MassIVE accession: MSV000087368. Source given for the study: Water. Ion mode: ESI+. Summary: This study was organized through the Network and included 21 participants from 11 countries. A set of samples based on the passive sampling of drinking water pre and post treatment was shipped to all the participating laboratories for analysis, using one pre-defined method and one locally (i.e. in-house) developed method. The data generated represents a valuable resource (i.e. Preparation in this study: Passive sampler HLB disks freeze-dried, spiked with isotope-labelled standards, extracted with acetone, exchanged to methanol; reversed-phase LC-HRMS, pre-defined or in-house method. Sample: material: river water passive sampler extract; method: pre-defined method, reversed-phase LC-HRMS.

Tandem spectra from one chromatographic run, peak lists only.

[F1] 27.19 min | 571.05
VERY STRONG, 70-100%: 522.5932. STRONG, 30-70%: 184.8875	523.6078	531.2582	533.2825. MEDIUM, 10-30%: 133.0853	164.9174	200.8630	513.3885	531.3812	533.3084	534.2846	543.2878	545.3282	547.2246	547.2410	547.3428	555.3130.

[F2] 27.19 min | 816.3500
VERY STRONG, 70-100%: 791.4738. STRONG, 30-70%: 792.4773. MEDIUM, 10-30%: 793.4814. WEAK, 0-10%: 489.2447	679.4419	680.4302	741.4464	741.4693	794.4742	807.4538	808.4394.

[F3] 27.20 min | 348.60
VERY STRONG, 70-100%: 210.1089	326.9640. STRONG, 30-70%: 326.9589	326.9716	327.0782. MEDIUM, 10-30%: 57.0683	69.0670	81.0656	95.0827	184.8873	192.0971	327.9597	327.9648	328.0742	328.9571	328.9647	328.9698	338.3393.

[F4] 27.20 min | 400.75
VERY STRONG, 70-100%: 283.2613	385.2288	385.2426. STRONG, 30-70%: 57.0683	95.0827	109.0982	184.8873	184.8911	283.2566	311.2915	311.2964	327.0782	369.1279	383.3355	385.2371	399.1761	399.2406	399.2490.

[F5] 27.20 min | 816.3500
VERY STRONG, 70-100%: 791.4771. STRONG, 30-70%: 792.4726. MEDIUM, 10-30%: 793.4688. WEAK, 0-10%: 489.2442	650.3900	679.4376	723.3811	794.4774	807.4490.

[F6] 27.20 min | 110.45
VERY STRONG, 70-100%: 55.0524	62.9274. STRONG, 30-70%: 58.0631	65.0361	67.0531	77.0370	79.0535	91.0526. MEDIUM, 10-30%: 51.0220	53.0370	57.0683	64.9241	64.9264	66.0328	69.0437	80.9721	81.0694	93.0445.

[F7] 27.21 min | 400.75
VERY STRONG, 70-100%: 283.2613	385.2343. STRONG, 30-70%: 57.0662	81.0682	109.0982	164.9190	184.8854	195.9924	200.8589	311.2865	327.0757	387.2455	399.1733	399.2490. MEDIUM, 10-30%: 67.0519	105.0701	284.2640	383.3272.

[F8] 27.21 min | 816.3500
VERY STRONG, 70-100%: 791.4691. STRONG, 30-70%: 792.4766. MEDIUM, 10-30%: 793.4767. WEAK, 0-10%: 489.2442	685.4482	723.4150	807.4410	807.4770	808.4426	809.4528.

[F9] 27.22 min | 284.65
VERY STRONG, 70-100%: 57.0683	57.0704. STRONG, 30-70%: 69.0670	71.0835	81.0669	83.0827	88.0728	88.0755	102.0870	102.0899	116.1061	201.0440	250.9652	250.9696	266.9917	266.9986	279.0926	279.0973.

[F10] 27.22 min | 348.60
VERY STRONG, 70-100%: 210.1090	326.9615	326.9666. STRONG, 30-70%: 57.0683	81.0682	95.0827	184.8874	192.1011	203.0494	326.9717	327.0758	327.0859	327.9574	327.9650	327.9701	328.9572	328.9623. MEDIUM, 10-30%: 192.0933.

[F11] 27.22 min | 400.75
VERY STRONG, 70-100%: 283.2638	385.2400. STRONG, 30-70%: 95.0827	109.0982	184.8836	184.8893	283.2709	311.2892	311.2966	327.0732	327.0783	383.3274	399.1875	399.2352	399.2436. MEDIUM, 10-30%: 57.0694	164.9191	326.9615.

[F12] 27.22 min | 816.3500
VERY STRONG, 70-100%: 791.4695. STRONG, 30-70%: 792.4690. MEDIUM, 10-30%: 793.4810. WEAK, 0-10%: 679.4379	807.4255	807.4454	808.4429.

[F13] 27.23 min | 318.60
VERY STRONG, 70-100%: 161.0926	312.3228	312.3625. STRONG, 30-70%: 57.0694	135.0423	311.2941. MEDIUM, 10-30%: 55.0534	69.0670	71.0823	109.0982	153.0651	215.0210	232.0714	311.1604	313.2712	313.3259	313.3632	315.1874.

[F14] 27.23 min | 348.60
VERY STRONG, 70-100%: 210.1069. STRONG, 30-70%: 203.0514	210.1029	326.9615	326.9666	327.0758	327.0809	327.9650. MEDIUM, 10-30%: 57.0672	57.0694	109.0997	192.0952	327.9574	327.9701	328.9547	331.2067	340.3902	340.3954.

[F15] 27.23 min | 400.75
VERY STRONG, 70-100%: 283.2638	385.2290. STRONG, 30-70%: 57.0662	57.0683	95.0841	95.0868	109.0982	184.8836	232.0885	283.2520	283.2591	311.2916	311.2966	327.0707	327.0783	385.2179	399.1735	399.2464.

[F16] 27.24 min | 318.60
VERY STRONG, 70-100%: 161.0943	312.3301	312.3599. STRONG, 30-70%: 57.0683	135.0406	311.2964. MEDIUM, 10-30%: 55.0513	60.0806	69.0682	71.0835	95.0840	109.0981	162.0972	215.0250	232.0735	311.1652	313.3233	313.3630.

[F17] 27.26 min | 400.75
VERY STRONG, 70-100%: 385.2232	385.2288	385.2343	399.2434. STRONG, 30-70%: 57.0693	81.0669	109.0996	125.0938	164.9208	184.8835	184.8892	200.8588	283.2566	283.2613	283.2660	311.2915	386.2379	399.2350.

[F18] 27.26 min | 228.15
VERY STRONG, 70-100%: 55.0514	55.0535	57.0683	77.0358. STRONG, 30-70%: 67.0531	69.0682	79.0510	79.0535	81.0670	88.0742	91.0526	93.0663	95.0814	95.0855	105.0658	105.0701	207.0275	215.1240.

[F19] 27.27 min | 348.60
VERY STRONG, 70-100%: 210.1070	326.9591	326.9667	326.9718. STRONG, 30-70%: 57.0651	57.0672	57.0694	109.0968	192.0953	210.1009	327.0683	327.0734	327.9524	327.9600	327.9651	328.9599	340.3929. MEDIUM, 10-30%: 67.0520.

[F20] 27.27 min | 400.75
VERY STRONG, 70-100%: 283.2592	385.2263	385.2401	399.2465. STRONG, 30-70%: 57.0683	164.9173	184.8837	184.8875	200.8590	283.2544	283.2686	311.2917	327.0734	327.0784	385.2318	399.1764	399.1820	399.2409.

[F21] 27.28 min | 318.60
VERY STRONG, 70-100%: 161.0962	312.3254	312.3552. STRONG, 30-70%: 57.0683	135.0407	311.1679	311.2917. MEDIUM, 10-30%: 55.0514	60.0796	71.0847	83.0840	152.0612	162.0955	215.0231	232.0715	310.3067	313.3335	313.3608.

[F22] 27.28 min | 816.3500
VERY STRONG, 70-100%: 791.4618. STRONG, 30-70%: 792.4653	792.4850. MEDIUM, 10-30%: 355.0698	649.4529	655.3260	663.4620	677.4855	679.4417	685.4450	701.4143	709.3819	715.4557	723.3929	741.4577	791.5171	793.4733	807.4496.

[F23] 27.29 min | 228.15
VERY STRONG, 70-100%: 55.0524	55.0545	57.0694	215.1219. STRONG, 30-70%: 69.0682	77.0358	77.0383	79.0523	81.0669	81.0695	88.0741	91.0513	93.0676	95.0813	95.0841	105.0687	207.0274	207.0315.

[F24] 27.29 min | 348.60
VERY STRONG, 70-100%: 210.1070	210.1111. STRONG, 30-70%: 57.0672	81.0682	109.0982	203.0494	326.9565	326.9641	326.9692	327.0682	327.0784	327.9676. MEDIUM, 10-30%: 73.0438	184.8855	192.0972	203.0534	327.9574	331.2068.

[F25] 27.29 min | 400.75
VERY STRONG, 70-100%: 184.8836	283.2567	283.2615	283.2662	327.0758	327.0809	385.2318	399.2464. STRONG, 30-70%: 71.0835	73.0462	109.0982	184.8913	200.8590	311.2892	311.2941	385.2207	399.1707	399.1847.

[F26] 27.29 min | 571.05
VERY STRONG, 70-100%: 522.5962. STRONG, 30-70%: 184.8836	513.3851	522.6091	523.5980	523.6076	531.2548	533.2758	534.2780. MEDIUM, 10-30%: 495.2587	522.6187	531.2321	531.2418	531.2613	545.4001	547.2310	555.3094	561.3798.

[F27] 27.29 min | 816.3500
VERY STRONG, 70-100%: 791.4656	791.4854. STRONG, 30-70%: 651.4075	655.3151	655.3331	679.4197	679.4307	679.4489	685.4339	685.4596	689.4789	713.4181	723.3965	791.4933	792.4651	792.4730	792.4809. MEDIUM, 10-30%: 685.4412.

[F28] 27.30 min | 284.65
VERY STRONG, 70-100%: 57.0672. STRONG, 30-70%: 55.0535	69.0682	71.0835	83.0827	88.0702	88.0741	102.0885	201.0460	250.9630	266.9940	266.9987	279.0903. MEDIUM, 10-30%: 67.0508	71.0859	97.1000	116.1076	201.0520.

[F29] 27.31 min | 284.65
VERY STRONG, 70-100%: 57.0672	57.0694. STRONG, 30-70%: 55.0524	69.0682	71.0835	88.0728	102.0899	102.0927	201.0440	250.9629	250.9674	250.9718	266.9917	266.9986	279.0832	279.0902	279.0949	282.2794.

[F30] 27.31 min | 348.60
VERY STRONG, 70-100%: 149.0194	149.0228	210.1069. STRONG, 30-70%: 57.0672	57.0694	98.9834	203.0494	203.0534	326.9590	326.9641	326.9691	326.9742	327.0707	327.0783	327.0859. MEDIUM, 10-30%: 73.0450	98.9807	184.8874.

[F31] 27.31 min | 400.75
VERY STRONG, 70-100%: 327.0732	385.2289	385.2372	385.2455	399.2463. STRONG, 30-70%: 57.0683	109.0982	184.8817	184.8874	283.2614	283.2756	311.2891	311.2941	327.0783	327.0834	385.2234	399.1846	399.2379.

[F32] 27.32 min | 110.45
VERY STRONG, 70-100%: 62.9274. STRONG, 30-70%: 55.0534	58.0642	65.0362	67.0520	77.0370	79.0522	91.0526. MEDIUM, 10-30%: 51.0220	53.0380	55.0159	57.0322	64.9253	69.0425	69.0670	80.9722	93.0418	103.9536.

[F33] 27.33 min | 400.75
VERY STRONG, 70-100%: 283.2614	385.2289	399.2491. STRONG, 30-70%: 57.0672	57.0694	67.0508	109.0982	184.8855	283.2543	311.2916	311.2965	327.0758	327.0808	385.2400	385.2455	388.3847	399.1762	399.2351.

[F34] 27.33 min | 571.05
VERY STRONG, 70-100%: 522.5929. STRONG, 30-70%: 133.0869	513.3882	513.3946	522.6089	523.5946	523.6011	531.2418	533.2789. MEDIUM, 10-30%: 133.0804	164.9173	184.8798	495.2680	515.2538	517.3719	531.3841	533.2724	533.2886.

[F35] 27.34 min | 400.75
VERY STRONG, 70-100%: 283.2592	385.2319	399.2494. STRONG, 30-70%: 71.0824	109.0997	164.9173	184.8875	311.2943	327.0683	399.1821. MEDIUM, 10-30%: 57.0694	83.0853	200.8590	232.0887	326.9643.

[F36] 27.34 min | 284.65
VERY STRONG, 70-100%: 57.0683	57.0704	201.0421	279.0904	279.0951. STRONG, 30-70%: 55.0535	69.0694	95.0855	102.0857	102.0899	109.0983	116.1062	201.0381	201.0501	250.9675	266.9942	266.9987	279.0857.

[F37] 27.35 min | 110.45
VERY STRONG, 70-100%: 62.9275. STRONG, 30-70%: 55.0535	58.0632	65.0362	67.0520	77.0371	79.0523	91.0527. MEDIUM, 10-30%: 51.0211	53.0381	57.0323	57.0673	64.9253	69.0671	80.9697	80.9723	81.0683	93.0433.

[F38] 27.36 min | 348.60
VERY STRONG, 70-100%: 210.1052. STRONG, 30-70%: 57.0684	109.0998	203.0496	326.9594	326.9645	326.9695	327.0787. MEDIUM, 10-30%: 55.0535	73.0427	95.0814	95.0842	192.0955	203.0536	327.9577	327.9654	339.2674	340.3958.

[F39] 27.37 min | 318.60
VERY STRONG, 70-100%: 161.0910	161.0946	312.3282	312.3579. STRONG, 30-70%: 57.0673	57.0694	135.0408	135.0441	311.1657	311.2920	312.3405	312.3530	313.3611. MEDIUM, 10-30%: 310.3120	311.1583	311.3019	313.3288	313.3685.

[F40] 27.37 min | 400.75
VERY STRONG, 70-100%: 283.2618	385.2294	399.2440. STRONG, 30-70%: 57.0684	184.8838	184.8876	283.2570	283.2712	311.2821	311.2920	327.0787	327.0838	383.3251	385.2349. MEDIUM, 10-30%: 95.0842	164.9193	399.1739	399.1823.

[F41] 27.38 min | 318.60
VERY STRONG, 70-100%: 161.0944	312.3625. STRONG, 30-70%: 135.0423	135.0455	311.2941	312.3203	312.3278	312.3402	312.3675. MEDIUM, 10-30%: 57.0683	311.1628	311.1678	311.2867	312.3476	312.3724	313.3259	313.3682	313.3731.

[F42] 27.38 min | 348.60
VERY STRONG, 70-100%: 210.1049	326.9666	327.0809. STRONG, 30-70%: 57.0683	95.0827	95.0854	135.1140	184.8836	326.9539	326.9590	327.0707	327.9599	327.9675	328.9521	328.9572	331.2016	331.2067	332.3241.

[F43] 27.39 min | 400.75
VERY STRONG, 70-100%: 399.2492. STRONG, 30-70%: 57.0694	95.0854	109.0967	283.2591	283.2638	311.2916	327.0733	327.0783	327.0834	385.2234	385.2317	385.2400	399.2436. MEDIUM, 10-30%: 184.8836	184.8893	200.8649	283.2733.

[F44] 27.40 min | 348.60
VERY STRONG, 70-100%: 210.1048	210.1089	326.9639. STRONG, 30-70%: 57.0672	57.0693	71.0823	184.8873	192.0971	210.1170	327.0730	327.0807	328.9595	328.9646. MEDIUM, 10-30%: 326.9486	327.9546	327.9622	327.9724	328.9468.

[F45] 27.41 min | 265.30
VERY STRONG, 70-100%: 256.2611. STRONG, 30-70%: 57.0683. MEDIUM, 10-30%: 71.0811	71.0847	88.0741	102.0884	256.2880	256.2993	257.2621	257.2711. WEAK, 0-10%: 55.0524	67.0519	81.0707	102.0926	119.0836	145.1005	256.2813	256.2948.

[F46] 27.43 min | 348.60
VERY STRONG, 70-100%: 57.0683	210.1048	210.1109	326.9613	326.9664	327.0781. STRONG, 30-70%: 73.0426	95.0840	95.0867	192.0971	203.0513	326.9740	327.0705	327.0857	327.9597	327.9698	328.9493. MEDIUM, 10-30%: 340.3899.

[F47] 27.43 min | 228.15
VERY STRONG, 70-100%: 55.0534	57.0683	207.0313	215.1238. STRONG, 30-70%: 67.0519	67.0542	77.0370	79.0522	81.0669	93.0702	95.0826	95.0854	105.0686	109.0981	111.0422	119.0836	190.9993	215.1196.

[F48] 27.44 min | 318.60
VERY STRONG, 70-100%: 161.0925	161.0960	312.3226	312.3598	312.3648. STRONG, 30-70%: 57.0693	135.0389	135.0438	311.1601	311.2864	311.2914	312.3275	312.3325	312.3424	312.3499. MEDIUM, 10-30%: 57.0672	57.0725	71.0835.

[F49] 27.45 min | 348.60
VERY STRONG, 70-100%: 210.1029	210.1090. STRONG, 30-70%: 57.0694	98.9835	192.0952	203.0514	326.9590	326.9666	326.9717	326.9768	327.0732	327.0783. MEDIUM, 10-30%: 95.0813	109.0997	184.8893	203.0474	326.9539	327.9599.

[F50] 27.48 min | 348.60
VERY STRONG, 70-100%: 210.1070	327.0783. STRONG, 30-70%: 57.0672	67.0508	98.9835	161.0944	184.8874	192.0972	203.0514	210.1110	326.9539	326.9616	326.9692	327.0682	327.0733. MEDIUM, 10-30%: 203.0454	327.9599	331.2093.

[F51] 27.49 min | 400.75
VERY STRONG, 70-100%: 184.8874	283.2614	385.2345. STRONG, 30-70%: 57.0683	81.0695	95.0813	109.0967	111.0423	164.9155	200.8589	232.0886	311.2966	327.0809	383.3302	385.2868	386.2353	399.1707.

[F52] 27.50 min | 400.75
VERY STRONG, 70-100%: 283.2592	283.2639	283.2686	399.2437. STRONG, 30-70%: 57.0704	109.0997	164.9191	184.8817	184.8856	283.2521	311.2942	327.0683	327.0734	327.0835	385.2291	385.2346	385.2429	399.1736.

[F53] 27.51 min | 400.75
VERY STRONG, 70-100%: 283.2592	283.2663	385.2346	399.2353	399.2493. STRONG, 30-70%: 57.0673	81.0682	164.9191	184.8837	184.8875	283.2733	311.2892	311.2942	311.3016	327.0734	327.0810	385.2236	385.2291.

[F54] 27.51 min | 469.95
VERY STRONG, 70-100%: 461.3000. STRONG, 30-70%: 184.8856	327.0759	439.1964	441.2964	443.2065	443.3247	457.3226	459.1768	462.3045. MEDIUM, 10-30%: 164.9191	200.8590	383.1352	439.3140.

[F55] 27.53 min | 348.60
VERY STRONG, 70-100%: 210.1070	210.1111	326.9642. STRONG, 30-70%: 57.0683	161.0926	203.0495	203.0535	327.0733	327.0784	327.0835. MEDIUM, 10-30%: 73.0450	109.0997	153.0668	326.9540	326.9845	327.9600	328.9598	331.2043.

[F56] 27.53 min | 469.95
VERY STRONG, 70-100%: 459.1767	461.2969. STRONG, 30-70%: 57.0715	184.8836	327.0733	383.1406	439.1934	439.2110	441.2935	443.2153	443.3099	443.3336	457.3286	457.3406	462.3045. MEDIUM, 10-30%: 439.3140	443.1828	444.3154.

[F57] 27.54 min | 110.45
VERY STRONG, 70-100%: 62.9285. STRONG, 30-70%: 55.0523	58.0641	65.0372	67.0530	77.0382	79.0534	80.9708	80.9733	91.0525. MEDIUM, 10-30%: 51.0210	53.0379	57.0322	64.9252	69.0425	79.0559	81.0681	93.0431.

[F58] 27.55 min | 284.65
VERY STRONG, 70-100%: 57.0682. STRONG, 30-70%: 88.0740	201.0418	201.0458	201.0497	250.9671	266.9937	266.9983	279.0899. MEDIUM, 10-30%: 55.0523	69.0669	69.0704	71.0834	81.0694	95.0826	102.0883	250.9626	279.0852.

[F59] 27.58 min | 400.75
VERY STRONG, 70-100%: 283.2636. STRONG, 30-70%: 57.0683	69.0681	81.0681	109.0996	184.8835	311.2964	327.0806	385.2342	399.2489. MEDIUM, 10-30%: 95.0826	111.0422	123.1170	164.9189	369.1224	383.3134	386.2350	399.1732.

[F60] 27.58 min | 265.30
VERY STRONG, 70-100%: 256.2610	256.2678. STRONG, 30-70%: 57.0693	256.2723. MEDIUM, 10-30%: 55.0524	71.0835	88.0728	95.0840	102.0884	256.2970	257.2688. WEAK, 0-10%: 69.0670	69.0693	71.0858	81.0681	121.0989	256.2925	263.0813.

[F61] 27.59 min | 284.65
VERY STRONG, 70-100%: 57.0672. STRONG, 30-70%: 57.0693	88.0728	201.0439	201.0479	266.9938	266.9984	279.0901. MEDIUM, 10-30%: 55.0534	57.0725	69.0682	71.0858	102.0870	102.0898	250.9650	250.9695	279.0854	279.0948.

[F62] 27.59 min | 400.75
VERY STRONG, 70-100%: 283.2589	385.2369	399.2489. STRONG, 30-70%: 57.0683	69.0693	95.0840	107.0492	109.1025	164.9189	184.8873	283.2683	311.2914	311.2964	311.3013	327.0781	385.2314	385.2507	399.1703.

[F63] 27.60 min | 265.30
VERY STRONG, 70-100%: 256.2633. STRONG, 30-70%: 57.0683	256.2543. MEDIUM, 10-30%: 55.0524	67.0531	71.0847	88.0767	256.2745	256.2903	256.2993	257.2643	257.2711. WEAK, 0-10%: 69.0705	74.0587	81.0656	81.0681	95.0813	102.0870.

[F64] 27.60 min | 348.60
VERY STRONG, 70-100%: 210.1088. STRONG, 30-70%: 57.0683	109.0996	135.1140	210.1170	326.9562	326.9664	326.9766	327.0730	327.0781	327.9622. MEDIUM, 10-30%: 69.0693	95.0854	184.8873	203.0493	324.3192	328.9570	340.3511.

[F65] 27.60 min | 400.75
VERY STRONG, 70-100%: 57.0683	283.2589	283.2636. STRONG, 30-70%: 57.0704	89.0570	95.0840	109.0996	184.8854	184.8911	283.2683	311.2889	311.2964	327.0781	327.0857	385.2314	385.2369	399.1788	399.2461.

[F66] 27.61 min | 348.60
VERY STRONG, 70-100%: 210.1068	327.0755. STRONG, 30-70%: 57.0672	57.0693	95.0826	109.0996	203.0492	210.1129	326.9663	327.0678	340.3536. MEDIUM, 10-30%: 69.0705	73.0450	121.0988	331.2038	340.3587	340.3639	340.3872.

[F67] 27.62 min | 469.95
VERY STRONG, 70-100%: 443.3242	444.1995. STRONG, 30-70%: 164.9153	184.8872	237.0570	253.1044	383.1346	439.1957	441.2900	443.2030	443.2917	457.3280	459.1762	461.3024. MEDIUM, 10-30%: 200.8607	327.0755	445.2001.

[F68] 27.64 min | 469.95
VERY STRONG, 70-100%: 444.1940. STRONG, 30-70%: 184.8855	200.8609	237.0550	253.1069	327.0707	439.2079	441.2992	443.2093	443.2241	443.3275	445.2035	457.3344	459.1676	461.2938. MEDIUM, 10-30%: 57.0694	164.9173	383.1350.

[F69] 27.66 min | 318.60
VERY STRONG, 70-100%: 161.0943	312.3276	312.3574	312.3623. STRONG, 30-70%: 57.0683	109.0996	135.0422	135.0471	311.1602	311.1676	311.2914	311.2964	312.3127	312.3202	312.3400	312.3499	312.3698. MEDIUM, 10-30%: 313.3580.

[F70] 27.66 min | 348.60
VERY STRONG, 70-100%: 210.1048	210.1089. STRONG, 30-70%: 203.0493	326.9563	326.9664	326.9741	327.0731	327.0858	327.9673. MEDIUM, 10-30%: 57.0683	71.0835	109.0981	123.1155	184.8854	192.0971	327.0654	328.9392	340.3615.

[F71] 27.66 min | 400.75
VERY STRONG, 70-100%: 283.2542	283.2636	283.2683	327.0807	385.2315	385.2397	399.2461. STRONG, 30-70%: 57.0672	95.0867	109.0996	184.8873	184.8911	311.2889	311.2964	311.3013	326.9614	327.0858	399.1732.

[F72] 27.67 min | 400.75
VERY STRONG, 70-100%: 57.0672	184.8892	283.2589	283.2636	385.2287	385.2342	399.2461. STRONG, 30-70%: 57.0693	184.8854	283.2542	283.2707	311.2939	327.0756	327.0807	385.2425	399.1732	399.1872	399.2377.

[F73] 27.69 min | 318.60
VERY STRONG, 70-100%: 161.0943	312.3575. STRONG, 30-70%: 135.0406	311.2964	312.3227	313.3631. MEDIUM, 10-30%: 57.0662	57.0704	71.0835	95.0813	109.0982	152.0593	215.0291	232.0735	311.1503	313.2711	313.3283	315.1897.

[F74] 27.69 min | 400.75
VERY STRONG, 70-100%: 283.2613	399.2490. STRONG, 30-70%: 57.0693	109.0996	164.9208	215.1238	283.2519	311.2915	311.2964	311.3014	327.0706	327.0757	327.0833	385.2288	385.2343	385.2426	399.1761	399.2406.
